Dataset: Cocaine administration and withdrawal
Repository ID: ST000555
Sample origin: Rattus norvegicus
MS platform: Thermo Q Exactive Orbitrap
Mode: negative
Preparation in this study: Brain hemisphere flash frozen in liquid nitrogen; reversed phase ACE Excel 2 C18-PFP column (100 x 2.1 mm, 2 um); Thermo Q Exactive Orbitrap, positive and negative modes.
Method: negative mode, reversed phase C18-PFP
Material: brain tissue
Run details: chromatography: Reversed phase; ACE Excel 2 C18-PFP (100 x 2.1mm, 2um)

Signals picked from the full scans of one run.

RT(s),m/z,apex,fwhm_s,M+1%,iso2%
351,949.4,1.2e4,5,90,-
351,962.7,1.2e4,3,-,-
351,888.4,1.0e4,4,-,-
351,550.6,9.0e3,2,-,-
351,952.6,9.0e3,2,-,-
351,972.4,8.9e3,8,-,-
351,793.1,8.1e3,8,-,-
351,273.2,7.2e3,4,-,-
351,868.5,5.8e3,3,-,-
351,914.5,2.8e4,3,-,-
351,877.8,2.4e4,6,70,-
351,396.2,2.1e4,3,-,-
351,570.1,1.8e4,2,-,-
351,926.0,1.6e4,7,-,-
351,941.0,1.2e4,1,-,-
351,556.3,1.2e4,3,-,-
351,393.7,1.0e4,7,-,-
351,910.5,9.8e3,6,-,-
351,746.6,8.2e3,4,-,-
351,975.5,7.6e3,4,-,-
351,741.6,7.5e3,3,-,-
351,779.8,7.2e3,6,-,-
351,772.5,6.2e3,3,-,-
351,745.7,6.1e3,8,-,-
352,864.4,2.5e4,4,-,-
352,928.1,2.3e4,5,-,-
352,920.6,1.3e4,4,-,-
352,933.9,1.2e4,6,-,-
352,595.8,8.3e3,3,-,-
352,909.4,8.1e3,3,-,-
352,822.6,8.0e3,5,-,-
352,999.7,7.8e3,8,-,-
352,966.3,7.2e3,9,81,-
352,727.6,6.5e3,2,-,-
352,914.2,2.6e4,12,-,-
352,656.7,2.1e4,9,-,-
352,952.1,1.8e4,12,-,-
352,280.3,1.8e4,6,-,-
352,716.7,1.5e4,2,-,-
352,807.8,1.1e4,4,-,-
352,942.5,1.1e4,7,-,-
352,809.4,9.9e3,8,-,-
352,183.1,6.9e3,4,-,-
352,257.2,5.7e3,4,-,-
352,786.5,2.8e4,7,76,-
352,883.6,2.0e4,9,-,-
352,856.1,1.8e4,3,-,-
352,777.0,1.7e4,4,-,-
352,638.8,1.4e4,11,-,-
352,850.1,1.3e4,7,-,-
352,937.5,1.2e4,5,-,-
352,866.4,1.1e4,3,-,-
352,809.8,1.1e4,5,-,-
352,594.8,9.2e3,5,-,-
352,341.3,9.2e3,4,-,-
352,737.9,6.8e3,3,-,-
353,913.8,2.4e4,12,-,-
353,918.3,2.0e4,3,-,-
353,916.2,1.9e4,5,-,-
353,634.7,1.8e4,6,-,-
353,987.4,1.8e4,3,-,-
353,896.5,1.7e4,12,-,-
353,826.6,1.5e4,8,58,-
353,998.2,1.3e4,3,-,-
353,800.4,1.2e4,3,-,-
353,986.2,1.0e4,5,-,-
353,712.4,9.2e3,9,-,-
353,736.7,6.7e3,3,-,-
353,437.5,6.4e3,3,-,-
353,551.6,6.2e3,3,-,-
353,404.4,1.5e4,13,-,-
353,885.5,1.4e4,4,-,-
353,607.1,1.2e4,5,-,-
353,601.0,1.1e4,4,-,-
353,969.8,1.1e4,3,62,-
353,352.6,9.6e3,2,-,-
353,817.8,9.3e3,3,-,-
353,467.5,7.9e3,3,-,-
353,967.7,7.4e3,4,-,-
353,871.6,6.7e3,7,-,-
353,381.3,6.1e3,4,-,-
354,875.7,3.0e4,12,-,-
354,945.2,1.9e4,15,-,-
354,945.9,1.7e4,4,51,-
354,611.0,1.6e4,12,-,-
354,948.7,1.2e4,3,-,-
354,901.7,1.1e4,3,-,-
354,997.2,1.1e4,7,-,-
354,845.6,1.1e4,2,-,-
354,655.5,1.0e4,8,-,-
354,713.6,9.7e3,2,-,-
354,250.6,7.1e3,4,-,-
354,695.2,6.9e3,5,-,-
354,400.0,2.8e4,3,-,-
354,938.5,2.7e4,6,-,-
354,903.6,2.3e4,6,-,-
354,227.2,1.8e4,3,-,-
354,933.4,1.6e4,3,54,-
354,356.1,1.4e4,5,-,-
354,619.4,1.3e4,6,-,-
